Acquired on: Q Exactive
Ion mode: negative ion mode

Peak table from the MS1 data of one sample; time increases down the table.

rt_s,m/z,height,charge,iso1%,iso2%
740,157.051,7.7e4,-,-,-
740,135.045,6.4e4,-,-,-
740,295.996,4.2e4,-,-,-
740,130.999,4.2e4,-,-,-
742,372.972,3.8e5,-,-,-
742,371.975,9.2e4,-,-,-
742,375.039,9.0e4,-,-,-
742,191.027,1.7e5,-,-,-
744,294.994,5.6e5,-,-,-
744,191.011,2.4e5,-,-,-
744,212.990,2.1e5,-,-,-
744,293.998,1.6e5,-,-,-
744,190.950,1.4e5,-,-,-
744,191.088,8.8e4,-,-,-
744,213.002,7.9e4,-,-,-
744,191.032,7.6e4,-,-,-
744,217.017,6.5e4,-,-,-
744,360.972,5.9e4,-,-,-
744,373.972,5.1e4,1,18,-
748,87.009,5.2e5,1,5,-
748,191.029,2.1e5,-,-,-
748,251.969,2.1e5,-,-,-
748,503.945,1.2e5,-,-,-
748,607.063,1.0e5,1,21,-
748,604.072,9.6e4,1,21,8
750,191.089,1.2e5,-,-,-
750,259.010,6.2e4,-,-,-
750,403.009,4.9e4,-,-,-
751,251.470,1.7e5,-,-,-
751,354.062,7.2e4,-,-,-
751,252.468,2.3e5,2,28,-
751,504.945,1.3e5,-,-,-
751,205.036,1.2e5,-,-,-
751,369.000,6.4e4,-,-,-
752,402.012,5.0e4,-,-,-
753,505.942,1.8e5,1,28,-
753,404.006,5.8e4,-,-,-
756,96.970,4.4e5,-,-,-
757,191.013,7.3e4,-,-,-
760,381.049,3.5e5,1,13,-
760,337.042,1.1e5,1,19,-
760,305.052,6.4e4,-,-,-
760,87.009,4.7e5,-,-,-
760,360.058,3.1e5,1,16,4
760,186.041,2.3e5,-,-,-
760,363.038,1.3e5,1,17,-
760,380.053,8.8e4,-,-,-
760,268.992,7.2e4,-,-,-
760,385.063,6.7e4,-,-,-
760,318.047,5.8e4,-,-,-
762,333.047,1.9e5,1,11,4
762,128.036,5.1e5,-,-,-
762,304.079,2.9e5,1,8,-
762,263.041,9.4e4,-,-,-
762,286.069,6.1e4,-,-,-
762,175.017,5.7e4,-,-,-
762,175.015,4.4e4,-,-,-
764,390.069,4.8e5,1,16,4
764,197.007,7.7e4,-,-,-
764,175.019,5.1e4,-,-,-
765,175.034,4.3e4,-,-,-
768,319.032,2.8e5,1,14,4
768,349.042,8.5e4,1,17,-
770,233.031,1.2e5,1,10,-
770,351.058,8.4e4,-,-,-
770,339.058,7.3e4,-,-,-
770,461.058,5.5e4,1,25,-
770,138.985,4.7e4,-,-,-
771,422.089,1.0e5,-,-,-
771,355.051,4.7e4,-,-,-
777,330.048,1.3e5,-,-,-
779,326.044,5.4e4,-,-,-
779,307.065,1.0e5,-,-,-
781,344.027,1.0e5,1,11,-
781,78.959,4.2e4,-,-,-
782,305.065,6.5e4,-,-,-
784,367.053,1.4e5,-,-,-
784,212.021,9.7e4,-,-,-
784,220.179,5.3e4,-,-,-
785,78.959,5.0e4,-,-,-
787,337.042,1.6e5,1,14,-
790,78.959,6.3e4,-,-,-
790,568.926,4.8e4,1,46,34
791,546.942,3.0e5,-,-,-
791,543.951,2.7e5,-,-,-
791,548.942,5.7e4,-,-,-
791,353.037,4.2e4,-,-,-
792,272.969,1.3e5,2,24,-
792,445.009,6.4e4,-,-,-
792,442.018,4.9e4,1,13,-
793,271.473,1.0e5,-,-,-
793,580.027,1.6e5,1,23,-
793,525.979,9.0e4,-,-,-
793,320.027,5.9e4,-,-,-
794,544.952,9.7e4,-,-,-
794,547.945,8.7e4,-,-,-
794,545.949,7.3e4,-,-,-
795,579.029,2.2e5,-,-,-
796,386.034,5.4e4,-,-,-
797,361.042,3.8e5,1,14,3
798,349.042,3.0e5,-,-,-
798,312.037,8.0e4,-,-,-
798,565.934,4.4e4,1,51,-
799,127.004,2.6e5,1,6,-
799,234.873,4.2e4,-,-,-
799,237.872,4.2e4,-,-,-
802,231.015,8.0e4,1,13,-
802,240.871,6.2e4,-,-,-
804,159.030,5.3e4,-,-,-
805,156.944,4.5e4,-,-,-
809,245.031,7.3e4,-,-,-
809,348.030,5.8e4,-,-,-
812,228.932,4.5e4,-,-,-
813,347.027,3.7e5,-,-,-
813,254.016,9.3e4,-,-,-
813,226.997,6.7e4,-,-,-
813,166.958,4.2e4,-,-,-
815,188.940,5.8e4,-,-,-
816,145.099,8.0e4,-,-,-
818,153.113,1.9e5,-,-,-
818,154.948,1.4e5,-,-,-
818,122.968,7.9e4,-,-,-
818,173.958,4.7e4,-,-,-
819,232.925,6.9e4,-,-,-
819,298.914,4.9e4,-,-,-
821,162.961,7.4e4,-,-,-
827,142.999,1.9e5,-,-,-
827,292.978,8.4e4,-,-,-
827,365.038,4.7e4,-,-,-
829,71.014,3.0e5,-,-,-
830,331.032,6.8e4,-,-,-
830,110.025,3.8e5,-,-,-
830,370.956,1.0e5,1,14,-
832,319.032,7.3e4,-,-,-
832,170.994,1.4e5,-,-,-
833,364.027,1.8e5,-,-,-
833,337.042,9.0e4,-,-,-
833,128.036,4.4e5,-,-,-
833,386.009,5.8e4,-,-,-
833,707.082,5.3e4,-,-,-
835,101.025,5.3e5,-,-,-
835,663.118,3.6e5,1,30,7
835,159.528,3.0e5,2,17,-
835,685.103,1.4e5,1,27,-
835,502.014,1.3e5,1,22,-
835,641.136,1.3e5,1,25,8
835,358.019,8.7e4,1,16,-
835,196.062,6.9e4,-,-,-
835,86.025,6.7e4,-,-,-
835,501.018,4.2e4,-,-,-
835,679.091,4.1e4,-,-,-
836,345.059,7.2e4,1,23,-
836,423.041,4.4e4,-,-,-
836,110.025,4.6e5,-,-,-
836,216.052,2.8e5,1,13,-
836,424.037,1.7e5,1,13,-
836,172.062,7.8e4,-,-,-
838,317.016,1.1e5,-,-,-
838,284.042,8.7e4,-,-,-
838,343.049,1.1e5,-,-,-
838,320.079,7.9e4,-,-,-
838,128.528,4.1e4,-,-,-
840,538.140,5.5e4,-,-,-
841,494.175,5.4e4,-,-,-
841,372.972,4.4e4,-,-,-
842,516.158,7.8e4,1,23,-
843,690.274,5.2e4,-,-,-
843,668.289,4.3e4,1,33,-
844,213.085,4.1e4,-,-,-
847,357.225,4.3e4,-,-,-
847,71.014,2.8e5,-,-,-
847,156.078,7.2e4,-,-,-
849,369.199,2.0e5,1,14,-
849,138.094,1.5e5,-,-,-
849,127.999,8.4e4,-,-,-
849,347.217,6.2e4,-,-,-
849,289.021,5.9e4,-,-,-
849,226.997,5.5e4,-,-,-
849,380.048,4.7e4,1,25,-
849,521.328,4.7e4,-,-,-
850,379.207,1.2e5,-,-,-
850,391.181,4.4e4,-,-,-
852,174.102,4.9e4,-,-,-
852,245.088,4.3e4,-,-,-
853,195.087,3.6e5,1,7,-
853,235.079,1.2e5,-,-,-
853,237.125,9.4e4,1,17,-
853,301.051,5.1e4,-,-,-
853,182.110,4.4e4,-,-,-
855,154.948,2.4e5,-,-,-
855,205.095,1.4e5,-,-,-
855,178.060,1.2e5,-,-,-
855,293.176,1.0e5,1,22,-
855,188.021,6.9e4,-,-,-
855,251.016,4.8e4,-,-,-
864,190.036,4.3e4,-,-,-
872,220.179,4.1e4,-,-,-
881,166.055,2.1e5,-,-,-
884,128.036,3.6e5,-,-,-
886,111.009,5.0e5,-,-,-
